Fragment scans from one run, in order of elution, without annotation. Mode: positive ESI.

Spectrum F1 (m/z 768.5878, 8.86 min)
{146.9819, 306}
{184.0736, 999}
{563.5402, 213}
{564.5448, 94}
{585.5225, 88}
{707.4975, 62}
{709.5148, 684}
{710.5184, 318}
{711.5193, 71}
{768.5884, 571}

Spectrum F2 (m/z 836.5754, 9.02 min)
{146.9822, 389}
{184.0739, 654}
{563.5394, 198}
{709.5141, 683}
{710.5193, 326}
{766.5667, 120}
{768.5885, 999}
{769.5911, 452}
{770.5911, 138}
{780.5831, 120}

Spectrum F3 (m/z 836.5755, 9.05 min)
{146.9811, 377}
{184.0731, 640}
{563.5385, 223}
{651.5272, 136}
{709.5145, 765}
{710.5192, 335}
{768.5861, 999}
{769.5931, 573}
{780.5938, 178}
{834.5985, 174}

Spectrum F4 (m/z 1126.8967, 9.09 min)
{146.9814, 40}
{563.5413, 41}
{709.5144, 302}
{710.5186, 124}
{711.5188, 39}
{766.5782, 81}
{767.5781, 50}
{768.5869, 999}
{769.5914, 427}
{770.5972, 108}

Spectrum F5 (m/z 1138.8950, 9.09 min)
{146.9829, 204}
{184.0731, 739}
{709.5090, 372}
{721.5121, 350}
{722.5215, 144}
{746.6053, 253}
{768.5854, 945}
{769.5903, 409}
{780.5889, 999}
{781.5965, 596}

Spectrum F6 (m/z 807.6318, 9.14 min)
{184.0740, 999}
{603.5298, 147}
{605.5510, 167}
{619.5697, 324}
{620.5689, 210}
{624.5661, 166}
{625.5159, 166}
{748.5628, 310}
{749.5143, 182}
{807.6376, 149}

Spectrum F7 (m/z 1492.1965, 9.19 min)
{184.0734, 999}
{185.0760, 64}
{744.5869, 65}
{746.6068, 376}
{747.6106, 145}
{748.6125, 47}
{768.5907, 84}
{769.5872, 50}
{780.5770, 37}
{1492.1951, 116}

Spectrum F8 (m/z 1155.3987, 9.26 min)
{184.0743, 442}
{709.5171, 232}
{710.5219, 143}
{721.5179, 140}
{735.5287, 175}
{768.5867, 999}
{769.5939, 448}
{780.5871, 409}
{781.5989, 222}
{794.6076, 174}

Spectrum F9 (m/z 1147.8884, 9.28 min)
{184.0738, 807}
{709.5112, 424}
{710.5151, 236}
{746.6076, 137}
{768.5863, 999}
{769.5939, 430}
{770.5927, 144}
{780.5847, 396}
{781.5882, 306}
{794.6018, 124}

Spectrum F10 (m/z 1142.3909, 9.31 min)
{184.0731, 619}
{709.5116, 372}
{710.5172, 170}
{721.5171, 103}
{746.6009, 197}
{758.6091, 104}
{768.5886, 999}
{769.5941, 467}
{780.5862, 238}
{781.5873, 156}

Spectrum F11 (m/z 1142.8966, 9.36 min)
{146.9805, 101}
{184.0739, 569}
{563.5439, 98}
{709.5131, 406}
{710.5153, 125}
{746.6017, 128}
{768.5881, 999}
{769.5896, 564}
{780.5847, 390}
{781.6056, 148}

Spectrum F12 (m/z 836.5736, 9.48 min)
{146.9830, 300}
{184.0739, 587}
{650.5900, 151}
{709.5139, 574}
{710.5186, 277}
{768.5916, 999}
{769.5925, 619}
{770.5939, 152}
{774.5717, 175}
{780.5853, 236}

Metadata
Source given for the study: food metagenome
Acquired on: maXis
Preparation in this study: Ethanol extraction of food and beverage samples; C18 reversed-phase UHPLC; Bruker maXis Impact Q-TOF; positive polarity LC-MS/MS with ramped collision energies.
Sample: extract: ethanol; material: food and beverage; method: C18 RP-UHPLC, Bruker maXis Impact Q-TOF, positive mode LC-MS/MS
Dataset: Global Foodomics dataset 3500
